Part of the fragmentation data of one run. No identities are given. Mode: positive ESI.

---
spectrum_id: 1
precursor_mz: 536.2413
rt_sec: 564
mz: [536.2340, 506.2163, 396.8461, 365.8513, 358.8316, 340.8228, 322.8090, 304.7987, 269.9824, 251.9698, 226.9421, 213.9555, 195.9444, 184.0740]
int: [16, 15, 13, 22, 32, 18, 15, 13, 71, 13, 25, 100, 26, 36]

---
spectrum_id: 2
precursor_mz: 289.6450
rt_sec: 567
mz: [256.0006, 237.9907, 226.9359, 214.9381, 213.9538, 198.1113, 196.9261, 195.9418, 188.9221, 180.9049, 170.9114, 133.9652, 115.9573, 113.9610]
int: [63, 79, 71, 80, 100, 43, 45, 54, 77, 44, 99, 50, 91, 37]

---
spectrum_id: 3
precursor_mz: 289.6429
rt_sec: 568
mz: [256.9975, 255.9972, 252.9515, 237.9881, 226.9370, 214.9352, 206.9204, 198.1095, 196.9261, 188.9205, 182.0930, 180.9050, 170.9099, 115.9558]
int: [17, 100, 20, 48, 19, 59, 40, 17, 62, 26, 19, 45, 41, 58]

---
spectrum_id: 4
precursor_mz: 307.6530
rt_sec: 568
mz: [274.0075, 270.9604, 255.9975, 254.0015, 252.9496, 237.9871, 235.9917, 214.9349, 206.9212, 196.9253, 188.9195, 184.0686, 170.9100, 104.1043]
int: [10, 13, 100, 9, 24, 66, 8, 33, 18, 37, 13, 12, 15, 14]

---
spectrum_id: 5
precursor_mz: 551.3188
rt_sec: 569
mz: [540.2629, 524.3607, 522.2523, 507.3521, 506.3484, 463.1787, 341.2983, 255.9978, 252.9504, 220.0329, 214.9350, 184.0687, 124.9964, 104.1048]
int: [14, 12, 28, 20, 68, 18, 16, 10, 11, 17, 10, 100, 11, 57]

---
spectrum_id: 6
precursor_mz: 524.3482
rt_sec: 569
mz: [524.3469, 507.3387, 506.3362, 341.2893, 258.0972, 185.0679, 184.0654, 166.0544, 124.9939, 105.1051, 104.1022]
int: [15, 1, 4, 5, 2, 6, 100, 2, 7, 1, 21]

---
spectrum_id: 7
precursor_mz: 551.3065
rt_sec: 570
mz: [540.2504, 524.3422, 522.2323, 506.4104, 506.3379, 482.2165, 465.2266, 463.1908, 459.9482, 425.2113, 266.9477, 199.0812, 184.0648, 104.1027]
int: [6, 5, 8, 5, 15, 6, 7, 5, 5, 6, 6, 6, 100, 6]

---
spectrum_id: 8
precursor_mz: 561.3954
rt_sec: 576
mz: [561.3961, 497.1931, 479.1820, 423.1534, 405.1485, 258.9658, 241.9560, 240.9548, 222.9461, 221.0727, 213.9539, 202.9407, 184.9294, 182.9281]
int: [100, 4, 4, 5, 3, 12, 3, 22, 2, 2, 3, 4, 5, 2]

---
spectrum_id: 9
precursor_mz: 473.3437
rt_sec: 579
mz: [473.3433, 349.2014, 332.1959, 331.1920, 329.1960, 314.1854, 313.1811, 311.1778, 285.1525, 283.1431, 265.1228, 189.0399, 169.0287, 152.9944]
int: [100, 3, 9, 41, 6, 5, 12, 2, 3, 2, 3, 2, 2, 2]

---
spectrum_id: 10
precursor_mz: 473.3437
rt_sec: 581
mz: [473.3434, 449.1609, 411.1269, 349.2015, 339.2888, 333.1984, 332.1938, 331.1918, 329.1925, 315.1795, 313.1807, 311.1653, 189.0384, 171.0088]
int: [18, 9, 10, 8, 9, 6, 23, 100, 16, 6, 27, 10, 9, 8]

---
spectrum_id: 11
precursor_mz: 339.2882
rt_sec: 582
mz: [337.1827, 318.9022, 279.1050, 247.2332, 234.8376, 223.0397, 174.9900, 165.0357, 159.9758, 152.9877, 144.9913, 135.1160, 131.9751, 123.9974]
int: [100, 60, 53, 47, 49, 56, 51, 81, 52, 50, 51, 58, 48, 54]

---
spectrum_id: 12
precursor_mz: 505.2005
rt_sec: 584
mz: [505.1995, 487.1880, 449.1712, 431.1615, 355.1915, 337.1812, 258.9662, 240.9551, 228.9563, 222.9443, 202.9397, 194.9491, 194.9247, 184.9290]
int: [16, 22, 13, 12, 22, 14, 31, 100, 8, 15, 31, 9, 11, 37]

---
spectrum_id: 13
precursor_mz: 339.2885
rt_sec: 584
mz: [339.2862, 330.8516, 296.1530, 294.2542, 292.8770, 291.8484, 283.8425, 255.8076, 242.8397, 241.9825, 169.0344, 141.0029, 127.9979, 109.1048]
int: [100, 41, 34, 32, 31, 31, 33, 35, 36, 31, 44, 34, 30, 32]

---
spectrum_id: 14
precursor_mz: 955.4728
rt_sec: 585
mz: [955.4716, 599.1805, 507.2034, 506.2010, 505.2000, 488.1919, 487.1888, 449.1746, 355.1901, 352.9475, 340.2926, 339.2874, 334.9376, 240.9548]
int: [17, 26, 14, 28, 100, 19, 53, 19, 12, 11, 13, 43, 28, 22]

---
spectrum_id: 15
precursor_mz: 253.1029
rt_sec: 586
mz: [202.9397, 194.9247, 188.9236, 184.9291, 182.9329, 180.9079, 172.9295, 170.9131, 166.9184, 164.9133, 154.9186, 152.9032, 118.8974, 115.9596]
int: [74, 30, 15, 100, 10, 11, 18, 28, 11, 19, 38, 9, 12, 19]

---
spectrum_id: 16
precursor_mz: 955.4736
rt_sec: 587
mz: [955.4715, 600.1796, 599.1802, 506.2015, 505.1996, 488.1908, 487.1892, 449.1725, 355.1905, 340.2947, 339.2882, 334.9369, 258.9654, 240.9557]
int: [12, 12, 15, 32, 100, 11, 57, 20, 10, 11, 42, 32, 11, 23]

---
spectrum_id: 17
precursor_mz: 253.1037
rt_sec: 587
mz: [202.9398, 194.9248, 188.9232, 184.9290, 182.9366, 180.9084, 172.9288, 170.9129, 164.9143, 162.8986, 154.9184, 136.9072, 133.9683, 115.9580]
int: [78, 44, 16, 100, 10, 11, 19, 25, 13, 9, 37, 15, 12, 32]

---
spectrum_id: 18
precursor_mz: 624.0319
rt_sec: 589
mz: [624.0320, 622.0283, 558.0151, 541.0054, 540.0038, 477.9876, 475.9925, 457.9825, 455.9860, 415.9720, 413.9753, 393.9690, 351.9593, 331.9520]
int: [2, 100, 4, 2, 12, 5, 3, 1, 2, 2, 2, 3, 1, 1]

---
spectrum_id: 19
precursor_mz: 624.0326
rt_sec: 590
mz: [624.0325, 622.0287, 558.0146, 541.0060, 540.0049, 477.9882, 475.9928, 455.9856, 415.9715, 413.9756, 393.9685, 351.9595, 331.9517]
int: [3, 100, 4, 1, 11, 5, 2, 2, 2, 2, 3, 1, 2]

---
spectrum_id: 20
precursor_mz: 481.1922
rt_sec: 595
mz: [419.0435, 403.2327, 402.2346, 401.2331, 399.2347, 375.2195, 357.2044, 331.1921, 329.2021, 205.0118, 203.0244, 183.0544, 178.9994, 177.0036]
int: [14, 18, 29, 100, 17, 69, 14, 19, 14, 15, 13, 13, 20, 15]

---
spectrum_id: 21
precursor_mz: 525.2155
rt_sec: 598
mz: [447.2627, 446.2617, 445.2589, 443.2632, 404.2388, 403.2371, 402.2361, 401.2336, 375.2144, 357.2117, 249.0399, 207.0153, 184.0733, 160.9901]
int: [19, 36, 100, 18, 16, 18, 15, 56, 17, 9, 10, 10, 21, 12]

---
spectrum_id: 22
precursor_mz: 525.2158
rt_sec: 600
mz: [523.3536, 447.2604, 446.2623, 446.2019, 445.2588, 444.2626, 403.2353, 402.2356, 401.2337, 375.2164, 331.1926, 250.0458, 249.0405, 205.0120]
int: [8, 19, 31, 7, 100, 11, 13, 12, 41, 11, 10, 7, 16, 22]

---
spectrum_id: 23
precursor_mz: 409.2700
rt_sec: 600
mz: [405.2685, 333.1559, 290.9218, 245.0514, 221.0993, 171.0326, 169.0250, 163.0156, 151.0164, 139.0122, 134.9714, 128.0045, 112.9995, 112.8439]
int: [6, 7, 6, 7, 5, 5, 100, 5, 10, 11, 5, 6, 73, 6]

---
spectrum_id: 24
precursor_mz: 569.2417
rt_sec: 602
mz: [509.2415, 491.2860, 491.1971, 490.2883, 489.3627, 489.2866, 488.2968, 446.2609, 445.2597, 443.2709, 401.2353, 357.2124, 246.8697, 184.0729]
int: [6, 22, 6, 27, 9, 100, 7, 8, 16, 7, 6, 9, 6, 22]

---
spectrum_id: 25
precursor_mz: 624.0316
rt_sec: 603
mz: [624.0306, 622.0292, 558.0146, 541.0078, 540.0049, 477.9888, 475.9929, 455.9858, 415.9710, 413.9749, 393.9698, 351.9587, 331.9536, 289.9423]
int: [2, 100, 4, 2, 12, 5, 3, 2, 2, 2, 3, 2, 2, 1]

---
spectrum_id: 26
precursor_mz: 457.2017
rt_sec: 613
mz: [409.1999, 373.0046, 351.1605, 337.1636, 336.1668, 335.1656, 333.1517, 315.1976, 313.1957, 297.1816, 211.9294, 181.0282, 134.9895, 113.9636]
int: [13, 14, 19, 25, 20, 100, 32, 20, 15, 29, 22, 14, 16, 40]

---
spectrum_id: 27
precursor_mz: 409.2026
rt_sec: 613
mz: [353.1743, 351.1650, 336.1672, 335.1661, 334.1514, 333.1504, 331.1362, 329.1164, 283.1117, 281.0985, 243.0675, 238.0640, 189.0346, 187.0020]
int: [26, 13, 28, 100, 9, 70, 17, 9, 12, 8, 9, 11, 9, 11]

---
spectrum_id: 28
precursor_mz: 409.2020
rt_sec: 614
mz: [353.1779, 351.1622, 336.1688, 335.1660, 334.1558, 333.1501, 283.1146, 279.0854, 269.0825, 241.0538, 237.0530, 229.0634, 225.0561, 169.0261]
int: [14, 14, 34, 100, 11, 50, 11, 7, 7, 6, 11, 6, 7, 9]

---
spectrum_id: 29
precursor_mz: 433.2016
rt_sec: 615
mz: [360.1673, 359.1658, 357.1536, 199.0101, 189.0329, 187.0206, 186.0106, 175.0280, 169.0257, 165.0003, 149.0042, 146.9901, 134.9886, 112.9995]
int: [21, 100, 23, 15, 14, 16, 14, 15, 95, 14, 18, 18, 24, 79]

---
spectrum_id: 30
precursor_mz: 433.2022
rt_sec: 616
mz: [360.1695, 359.1649, 357.1468, 355.1313, 227.0518, 223.0367, 213.0370, 209.0244, 189.0348, 180.9914, 169.0251, 165.0004, 146.9901, 112.9992]
int: [19, 67, 17, 15, 11, 11, 16, 12, 12, 11, 100, 27, 23, 75]

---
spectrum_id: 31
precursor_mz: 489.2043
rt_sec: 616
mz: [489.2038, 434.1871, 433.1773, 378.2145, 258.9655, 240.9550, 238.9620, 222.9454, 202.9395, 196.9281, 194.9272, 193.0671, 184.9288, 146.9896]
int: [20, 21, 46, 19, 40, 100, 14, 28, 51, 18, 30, 14, 73, 13]

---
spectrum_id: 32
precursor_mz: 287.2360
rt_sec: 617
mz: [240.9563, 226.8932, 208.8813, 202.9393, 200.9430, 200.8676, 194.9249, 190.8716, 184.9288, 172.8614, 166.9198, 164.9115, 154.9187, 109.0972]
int: [39, 20, 35, 100, 14, 19, 53, 33, 89, 34, 16, 16, 34, 14]

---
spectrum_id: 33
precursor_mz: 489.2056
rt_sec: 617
mz: [489.2048, 471.1973, 433.1750, 319.1690, 258.9636, 240.9551, 222.9464, 220.9502, 202.9393, 200.9456, 194.9241, 184.9303, 182.9287, 179.0515]
int: [24, 23, 65, 20, 37, 79, 31, 28, 89, 29, 31, 100, 23, 32]

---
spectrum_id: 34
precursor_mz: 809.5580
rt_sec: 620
mz: [809.5570, 741.9683, 639.8607, 616.3293, 484.2394, 442.8066, 380.8270, 373.2773, 336.8051, 244.1579, 213.0838, 199.1052, 169.1326, 129.0981]
int: [100, 6, 6, 7, 5, 9, 5, 5, 5, 7, 7, 6, 9, 8]

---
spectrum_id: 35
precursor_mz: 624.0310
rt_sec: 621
mz: [624.0330, 622.0281, 558.0142, 541.0067, 540.0042, 477.9877, 475.9911, 455.9864, 415.9719, 413.9743, 393.9700, 351.9574, 331.9524, 289.9424]
int: [2, 100, 4, 2, 13, 4, 3, 2, 2, 2, 3, 1, 1, 1]

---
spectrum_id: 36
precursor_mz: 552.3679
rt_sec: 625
mz: [508.2238, 463.1756, 320.1603, 319.1556, 301.1474, 299.9655, 285.9550, 283.1334, 258.9652, 240.9543, 229.9276, 211.9234, 202.9388, 184.9300]
int: [18, 20, 19, 42, 41, 19, 50, 33, 32, 100, 55, 18, 20, 43]

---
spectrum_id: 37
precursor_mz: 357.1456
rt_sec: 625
mz: [357.1433, 227.0480, 199.0168, 191.0116, 183.0083, 180.9909, 175.0183, 168.9910, 164.9977, 149.0013, 146.9854, 138.9828, 134.9873, 133.9781]
int: [76, 50, 50, 42, 39, 34, 57, 34, 59, 43, 100, 47, 61, 35]

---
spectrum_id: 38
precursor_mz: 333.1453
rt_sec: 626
mz: [333.1450, 331.1315, 329.1104, 327.0993, 275.0683, 241.0472, 227.0480, 225.0374, 223.0361, 213.0327, 183.0106, 166.0051, 149.0000, 140.9969]
int: [100, 51, 34, 25, 29, 28, 37, 30, 29, 41, 25, 24, 33, 32]

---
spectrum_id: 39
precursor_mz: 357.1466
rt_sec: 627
mz: [357.1452, 213.0315, 199.0161, 180.9908, 175.0169, 168.9917, 164.9964, 161.0023, 152.9969, 150.9809, 149.0027, 146.9864, 138.9823, 134.9868]
int: [47, 28, 34, 28, 41, 27, 62, 30, 48, 32, 45, 90, 41, 100]

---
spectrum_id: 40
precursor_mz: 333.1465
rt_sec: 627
mz: [333.1467, 331.1290, 329.1148, 281.0936, 249.0396, 241.0458, 237.0513, 189.0287, 185.0062, 181.9995, 167.0118, 164.9979, 161.0009, 151.9889]
int: [100, 51, 49, 22, 24, 23, 27, 31, 21, 20, 24, 31, 23, 20]

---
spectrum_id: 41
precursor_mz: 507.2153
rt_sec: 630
mz: [507.2137, 487.1895, 447.0681, 445.0959, 433.1753, 421.8250, 325.8065, 258.9643, 240.9562, 232.9527, 202.9401, 194.9486, 194.9244, 184.9295]
int: [27, 17, 31, 17, 18, 14, 16, 65, 100, 14, 39, 14, 25, 37]

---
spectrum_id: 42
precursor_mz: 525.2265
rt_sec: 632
mz: [475.9671, 424.8820, 386.8623, 383.3491, 368.8506, 335.1565, 327.1643, 257.9589, 240.9545, 214.9361, 209.9319, 184.0732, 146.9758, 95.0865]
int: [42, 50, 50, 93, 54, 46, 44, 65, 100, 48, 43, 81, 49, 49]

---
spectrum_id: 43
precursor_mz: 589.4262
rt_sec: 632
mz: [589.4261, 525.2255, 507.2156, 489.2103, 469.1985, 451.1862, 333.1548, 258.9652, 241.9586, 240.9552, 238.9600, 222.9432, 202.9398, 184.9299]
int: [100, 12, 25, 12, 9, 15, 9, 33, 7, 70, 8, 8, 11, 16]

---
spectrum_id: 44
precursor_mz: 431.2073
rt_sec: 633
mz: [347.1879, 329.1763, 327.1652, 313.2714, 311.1659, 307.1385, 192.9794, 164.9835, 148.9884, 146.9732, 145.9658, 144.9568, 115.9547, 112.9982]
int: [49, 49, 27, 45, 30, 20, 82, 100, 35, 62, 21, 23, 21, 22]

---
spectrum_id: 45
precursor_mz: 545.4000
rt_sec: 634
mz: [545.4004, 507.2151, 489.2007, 469.1991, 451.1867, 258.9652, 240.9554, 238.9594, 222.9441, 202.9402, 200.9438, 194.9504, 194.9245, 184.9295]
int: [100, 9, 6, 7, 8, 37, 89, 12, 11, 23, 5, 5, 6, 31]

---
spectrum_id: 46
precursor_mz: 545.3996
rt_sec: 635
mz: [545.3997, 525.2289, 507.2146, 451.1883, 433.1783, 258.9665, 240.9555, 238.9613, 222.9441, 220.9486, 202.9396, 194.9491, 194.9265, 184.9285]
int: [64, 8, 14, 15, 9, 49, 100, 9, 11, 8, 35, 12, 8, 31]

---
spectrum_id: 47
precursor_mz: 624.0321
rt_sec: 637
mz: [624.0325, 622.0288, 558.0146, 541.0065, 540.0046, 477.9876, 475.9904, 455.9870, 415.9706, 413.9752, 393.9696, 351.9598, 331.9537, 289.9424]
int: [3, 100, 4, 2, 13, 5, 3, 3, 2, 2, 3, 2, 2, 1]

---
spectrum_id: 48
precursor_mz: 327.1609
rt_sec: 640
mz: [327.1608, 309.1541, 282.8833, 264.8752, 246.8614, 236.8780, 226.8914, 218.8665, 208.8827, 206.8878, 202.8741, 200.8663, 190.8711, 172.8608]
int: [24, 27, 31, 45, 64, 35, 72, 50, 100, 29, 42, 52, 99, 83]

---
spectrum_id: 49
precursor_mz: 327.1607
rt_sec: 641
mz: [307.1303, 282.8817, 264.8721, 246.8596, 236.8760, 226.8923, 220.8781, 218.8683, 208.8816, 202.8715, 200.8678, 190.8722, 188.8758, 172.8603]
int: [16, 20, 31, 37, 25, 51, 14, 21, 100, 26, 21, 78, 19, 48]

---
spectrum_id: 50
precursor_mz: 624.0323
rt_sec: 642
mz: [624.0324, 622.0289, 558.0153, 541.0070, 540.0048, 477.9884, 475.9916, 455.9868, 415.9705, 413.9747, 393.9701, 351.9597, 331.9520, 289.9428]
int: [2, 100, 4, 2, 11, 4, 3, 2, 2, 2, 2, 1, 2, 1]

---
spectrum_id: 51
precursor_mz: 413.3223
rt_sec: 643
mz: [413.3238, 356.1927, 355.1941, 353.1720, 338.1862, 337.1823, 336.1673, 335.1637, 333.1501, 327.1621, 220.0514, 201.0176, 183.0097, 165.0345]
int: [100, 10, 30, 9, 6, 30, 7, 15, 5, 4, 4, 4, 5, 4]

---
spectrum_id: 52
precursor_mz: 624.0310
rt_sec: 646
mz: [624.0309, 622.0291, 558.0154, 541.0062, 540.0057, 477.9884, 475.9921, 455.9870, 415.9734, 413.9751, 393.9698, 331.9518, 289.9422]
int: [2, 100, 4, 2, 12, 6, 3, 2, 2, 2, 3, 2, 1]

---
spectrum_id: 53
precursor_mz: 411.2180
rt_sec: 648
mz: [355.1905, 353.1744, 351.1625, 338.1832, 337.1802, 335.1637, 309.1501, 272.9478, 269.0880, 251.0669, 238.0629, 172.8572, 146.9720, 134.9834]
int: [100, 33, 13, 13, 70, 76, 14, 13, 14, 16, 13, 13, 20, 15]

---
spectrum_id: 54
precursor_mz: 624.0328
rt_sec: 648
mz: [624.0320, 622.0286, 558.0145, 541.0080, 540.0046, 477.9876, 475.9917, 457.9818, 455.9871, 415.9701, 413.9756, 393.9688, 351.9597, 331.9525]
int: [3, 100, 4, 1, 11, 6, 3, 1, 3, 2, 2, 3, 1, 2]

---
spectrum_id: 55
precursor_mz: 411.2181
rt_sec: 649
mz: [356.1936, 355.1919, 353.1783, 337.1798, 336.1689, 335.1649, 334.1516, 333.1468, 309.1545, 257.0800, 255.0716, 250.0647, 193.0707, 146.9742]
int: [20, 100, 54, 90, 27, 67, 12, 22, 15, 15, 18, 16, 13, 19]

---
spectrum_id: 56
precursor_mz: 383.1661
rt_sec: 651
mz: [383.1645, 227.0487, 200.0282, 199.0188, 195.0103, 164.9993, 161.0046, 152.9997, 151.9915, 149.0038, 146.9880, 138.9833, 134.9887, 126.9830]
int: [50, 45, 44, 47, 46, 96, 56, 56, 52, 56, 100, 59, 76, 75]

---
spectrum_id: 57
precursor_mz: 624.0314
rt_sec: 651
mz: [624.0350, 622.0288, 558.0161, 541.0082, 540.0052, 477.9879, 475.9917, 455.9851, 415.9701, 413.9761, 393.9693, 351.9590, 331.9526, 289.9435]
int: [3, 100, 4, 2, 14, 5, 3, 2, 2, 2, 4, 2, 2, 1]

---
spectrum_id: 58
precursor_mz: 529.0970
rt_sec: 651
mz: [384.1677, 383.1656, 382.1679, 381.1478, 274.0612, 227.0527, 209.0264, 207.0059, 189.0408, 168.9949, 163.0185, 149.0018, 146.9891, 134.9929]
int: [28, 100, 9, 19, 10, 20, 10, 15, 13, 10, 9, 17, 21, 9]

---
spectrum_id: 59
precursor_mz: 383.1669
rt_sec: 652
mz: [383.1647, 207.0095, 199.0202, 186.0110, 175.0190, 166.9779, 164.9984, 152.9979, 150.9824, 149.0037, 146.9882, 138.9828, 134.9887, 126.9832]
int: [41, 31, 47, 31, 32, 31, 63, 35, 47, 47, 100, 46, 78, 50]

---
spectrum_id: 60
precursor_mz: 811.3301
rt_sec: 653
mz: [811.3293, 809.3292, 385.1742, 384.1680, 383.1657, 381.1613, 379.1347, 274.0621, 229.0571, 213.0347, 195.0108, 149.0027, 146.9888, 134.9888]
int: [41, 5, 8, 32, 100, 7, 4, 4, 3, 3, 4, 4, 4, 4]

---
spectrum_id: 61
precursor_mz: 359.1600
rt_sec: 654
mz: [359.1596, 357.1439, 227.0451, 200.0229, 192.9891, 175.0172, 167.0109, 164.9961, 161.0007, 150.9787, 149.0006, 146.9859, 138.9815, 134.9856]
int: [100, 29, 29, 25, 25, 25, 27, 56, 30, 39, 29, 87, 38, 37]

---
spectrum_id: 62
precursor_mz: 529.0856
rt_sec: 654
mz: [385.1600, 384.1604, 383.1603, 382.1553, 359.1577, 274.0625, 265.0594, 261.0239, 213.0349, 207.0025, 200.0242, 168.9882, 148.9976, 134.9864]
int: [10, 20, 100, 10, 11, 10, 10, 11, 13, 12, 9, 12, 17, 12]

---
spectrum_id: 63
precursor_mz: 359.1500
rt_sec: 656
mz: [359.1487, 357.1332, 189.0258, 179.0052, 175.0114, 168.9856, 164.9905, 163.0108, 152.9913, 150.9761, 148.9972, 146.9817, 138.9765, 134.9820]
int: [100, 36, 29, 32, 38, 31, 49, 31, 45, 35, 35, 97, 38, 71]

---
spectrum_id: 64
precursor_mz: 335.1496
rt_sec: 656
mz: [335.1496, 333.1341, 331.1185, 283.0979, 281.0845, 255.0559, 239.0419, 237.0430, 215.0358, 213.0254, 189.0263, 170.9852, 165.0249, 164.9893]
int: [100, 64, 43, 31, 24, 22, 20, 20, 22, 26, 35, 21, 27, 20]

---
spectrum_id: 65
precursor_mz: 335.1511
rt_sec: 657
mz: [335.1510, 333.1343, 331.1199, 329.1041, 283.0997, 255.0569, 237.0459, 227.0416, 225.0311, 215.0421, 213.0246, 201.0263, 165.0266, 146.9823]
int: [100, 76, 28, 15, 32, 18, 33, 17, 15, 16, 18, 22, 22, 23]

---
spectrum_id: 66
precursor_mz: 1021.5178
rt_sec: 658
mz: [1021.5159, 1019.5187, 976.5405, 975.5319, 719.2900, 361.1501, 360.1520, 359.1490, 358.1511, 357.1498, 341.1402, 223.0146, 209.0133, 184.9997]
int: [100, 10, 3, 3, 2, 6, 14, 59, 3, 5, 2, 3, 3, 3]

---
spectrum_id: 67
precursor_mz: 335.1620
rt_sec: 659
mz: [335.1604, 333.1457, 331.1303, 283.1086, 281.0935, 237.0528, 215.0471, 203.0469, 174.9876, 170.9918, 165.0327, 149.0011, 146.9867, 134.9870]
int: [95, 100, 30, 37, 18, 24, 19, 16, 15, 15, 15, 15, 25, 19]

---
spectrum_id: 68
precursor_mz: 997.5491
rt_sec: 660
mz: [997.5475, 995.5530, 965.5134, 953.5720, 951.5607, 715.3275, 703.2969, 361.1609, 360.1622, 359.1613, 357.1576, 336.1641, 335.1569, 129.0980]
int: [100, 9, 13, 8, 12, 11, 7, 9, 11, 59, 9, 7, 22, 8]

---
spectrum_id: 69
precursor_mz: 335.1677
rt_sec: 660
mz: [335.1657, 333.1506, 331.1352, 283.1134, 255.0670, 237.0552, 215.0496, 189.0042, 185.0100, 174.9891, 170.9950, 164.9984, 146.9887, 134.9886]
int: [100, 83, 33, 28, 19, 27, 20, 19, 16, 18, 22, 20, 25, 21]

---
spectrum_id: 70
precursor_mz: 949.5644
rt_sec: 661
mz: [949.5638, 947.5696, 927.3871, 904.1845, 619.2434, 446.1383, 439.2043, 415.1080, 353.1773, 336.1673, 335.1655, 333.1676, 279.0870, 256.1606]
int: [100, 9, 8, 6, 6, 6, 6, 6, 9, 17, 42, 18, 6, 6]

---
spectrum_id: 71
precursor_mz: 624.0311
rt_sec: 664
mz: [624.0322, 622.0286, 558.0148, 541.0064, 540.0045, 477.9876, 475.9928, 455.9859, 415.9707, 413.9747, 393.9688, 351.9586, 331.9530, 289.9434]
int: [3, 100, 5, 2, 13, 6, 3, 3, 2, 2, 3, 1, 2, 2]

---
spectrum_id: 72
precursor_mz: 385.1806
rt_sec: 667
mz: [385.1788, 383.1663, 227.0455, 225.0388, 209.0253, 201.0354, 187.0048, 178.9798, 168.9941, 166.0127, 165.0357, 164.9982, 146.9883, 134.9878]
int: [100, 31, 30, 33, 43, 30, 29, 28, 44, 35, 29, 42, 42, 40]

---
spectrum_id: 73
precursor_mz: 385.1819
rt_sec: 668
mz: [385.1809, 383.1648, 227.0476, 215.0488, 213.0342, 210.0307, 209.0240, 201.0341, 167.0133, 165.0353, 151.0200, 149.0050, 146.9888, 134.9877]
int: [100, 35, 34, 27, 34, 30, 30, 28, 31, 27, 32, 35, 49, 47]

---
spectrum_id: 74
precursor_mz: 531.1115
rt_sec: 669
mz: [491.2138, 386.1871, 385.1819, 383.1597, 381.1483, 314.0988, 301.0882, 258.9636, 240.9549, 202.9381, 196.0147, 184.9273, 161.0069, 151.0199]
int: [20, 47, 100, 39, 20, 22, 20, 25, 23, 32, 19, 42, 19, 23]

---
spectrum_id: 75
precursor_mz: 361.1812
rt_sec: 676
mz: [361.1822, 359.1651, 357.1493, 265.0837, 264.0760, 241.0533, 227.0370, 223.0399, 215.0508, 209.0227, 203.0495, 191.0520, 152.9968, 150.9834]
int: [100, 65, 28, 19, 21, 17, 18, 27, 25, 27, 17, 17, 19, 18]

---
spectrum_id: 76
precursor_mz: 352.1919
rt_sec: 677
mz: [347.1862, 329.1733, 327.1592, 325.1483, 311.1628, 310.1518, 309.1508, 307.1339, 183.0084, 179.0517, 165.0347, 153.0393, 151.0191, 140.9962]
int: [44, 100, 69, 30, 77, 24, 65, 57, 34, 36, 25, 25, 29, 26]

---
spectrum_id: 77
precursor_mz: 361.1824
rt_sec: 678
mz: [361.1814, 359.1663, 357.1512, 263.0722, 241.0546, 223.0410, 215.0512, 213.0346, 209.0247, 201.0352, 164.9985, 149.0043, 146.9885, 134.9883]
int: [100, 39, 37, 12, 12, 13, 12, 15, 15, 15, 15, 13, 16, 16]

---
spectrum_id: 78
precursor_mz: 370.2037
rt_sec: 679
mz: [347.1866, 329.1773, 327.1621, 325.1430, 311.1645, 310.1541, 309.1486, 307.1331, 281.1142, 253.0893, 201.0196, 181.0523, 134.9840, 131.9741]
int: [100, 95, 85, 23, 82, 22, 56, 56, 19, 21, 26, 21, 17, 24]

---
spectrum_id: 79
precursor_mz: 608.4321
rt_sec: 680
mz: [365.1967, 348.1903, 347.1873, 330.1794, 329.1762, 327.1621, 312.1699, 311.1658, 310.1596, 309.1509, 307.1337, 188.0131, 184.0178, 170.0016]
int: [14, 13, 70, 20, 100, 19, 17, 79, 15, 15, 5, 6, 6, 5]

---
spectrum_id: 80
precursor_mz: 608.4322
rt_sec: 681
mz: [365.1974, 348.1891, 347.1868, 330.1786, 329.1765, 328.1715, 327.1615, 312.1701, 311.1661, 310.1594, 309.1494, 188.0121, 170.0028, 113.9767]
int: [17, 16, 92, 20, 100, 7, 24, 20, 96, 16, 16, 11, 7, 6]

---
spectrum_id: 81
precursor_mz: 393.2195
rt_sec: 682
mz: [365.1968, 348.1901, 347.1865, 330.1796, 329.1763, 327.1613, 325.1456, 312.1696, 311.1658, 310.1536, 309.1504, 307.1342, 179.0501, 165.0352]
int: [13, 13, 79, 17, 100, 75, 26, 12, 96, 12, 68, 42, 12, 12]

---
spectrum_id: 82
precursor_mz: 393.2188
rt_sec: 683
mz: [365.1962, 347.1870, 330.1787, 329.1760, 328.1642, 327.1611, 325.1456, 312.1684, 311.1657, 310.1541, 309.1507, 307.1350, 179.0508, 165.0359]
int: [15, 66, 20, 100, 17, 72, 29, 15, 74, 16, 67, 50, 14, 15]

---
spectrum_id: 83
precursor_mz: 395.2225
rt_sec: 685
mz: [365.1973, 348.1898, 347.1871, 330.1783, 329.1763, 328.1628, 327.1605, 325.1453, 312.1667, 311.1658, 310.1505, 309.1496, 307.1340, 189.0044]
int: [16, 17, 69, 23, 100, 20, 89, 22, 16, 95, 19, 59, 40, 16]

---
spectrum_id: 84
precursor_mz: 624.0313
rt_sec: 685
mz: [624.0307, 622.0288, 558.0150, 541.0055, 540.0047, 477.9893, 475.9920, 457.9808, 455.9865, 415.9701, 413.9757, 393.9702, 351.9608, 331.9517]
int: [3, 100, 3, 2, 12, 4, 2, 1, 3, 2, 2, 3, 1, 2]

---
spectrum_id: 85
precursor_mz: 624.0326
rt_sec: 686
mz: [624.0319, 622.0287, 558.0146, 541.0084, 540.0051, 477.9879, 475.9929, 455.9872, 415.9710, 413.9752, 393.9695, 331.9537]
int: [2, 100, 4, 1, 12, 5, 3, 2, 2, 2, 3, 1]

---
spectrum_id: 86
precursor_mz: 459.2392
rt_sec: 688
mz: [375.2157, 357.2064, 355.1928, 341.3008, 341.2021, 339.1967, 240.0791, 194.9803, 192.9783, 164.9831, 162.9893, 148.9881, 146.9733, 133.9635]
int: [52, 77, 20, 39, 18, 24, 30, 16, 100, 81, 28, 29, 44, 19]

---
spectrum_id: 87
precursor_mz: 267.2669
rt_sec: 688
mz: [189.9996, 188.0004, 182.9981, 174.9797, 174.8991, 164.9837, 157.9734, 151.9782, 146.9737, 139.9787, 134.9706, 133.9706, 116.9626, 113.9633]
int: [28, 100, 21, 23, 19, 98, 19, 20, 67, 23, 19, 26, 42, 21]

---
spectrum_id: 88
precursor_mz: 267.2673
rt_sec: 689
mz: [208.8855, 190.8692, 190.0046, 188.0006, 164.9852, 162.9869, 158.9815, 157.9783, 146.9734, 144.9548, 131.9712, 116.9630, 115.9592, 113.9631]
int: [12, 12, 12, 75, 100, 12, 14, 12, 39, 16, 17, 21, 14, 12]

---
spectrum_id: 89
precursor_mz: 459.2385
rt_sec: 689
mz: [393.2247, 375.2196, 357.2076, 342.3055, 341.3050, 339.1980, 338.1832, 193.9789, 192.9794, 189.0217, 164.9823, 148.9879, 146.9738, 144.9571]
int: [25, 49, 70, 24, 48, 67, 23, 38, 100, 23, 92, 51, 63, 29]

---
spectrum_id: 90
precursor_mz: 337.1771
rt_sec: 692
mz: [337.1764, 335.1613, 333.1456, 283.1063, 269.0804, 251.0697, 237.0501, 179.0497, 165.0327, 152.9955, 149.0034, 134.9868, 129.9673, 127.9898]
int: [46, 100, 38, 23, 28, 28, 27, 21, 24, 29, 27, 19, 20, 29]

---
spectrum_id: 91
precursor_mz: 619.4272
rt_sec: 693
mz: [558.0048, 539.9972, 477.9805, 475.9851, 455.9788, 393.9656, 356.1904, 355.1874, 353.1779, 338.1793, 337.1774, 336.1693, 335.1621, 252.0755]
int: [7, 20, 8, 5, 5, 6, 21, 100, 7, 17, 89, 7, 19, 5]

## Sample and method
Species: Homo sapiens
Instrument: maXis
Study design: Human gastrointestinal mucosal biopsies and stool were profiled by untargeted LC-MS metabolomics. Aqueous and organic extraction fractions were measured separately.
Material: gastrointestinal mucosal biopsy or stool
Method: aqueous extract, maXis
Study: Human dataset
Tags: Human, Gastrointestinal tract
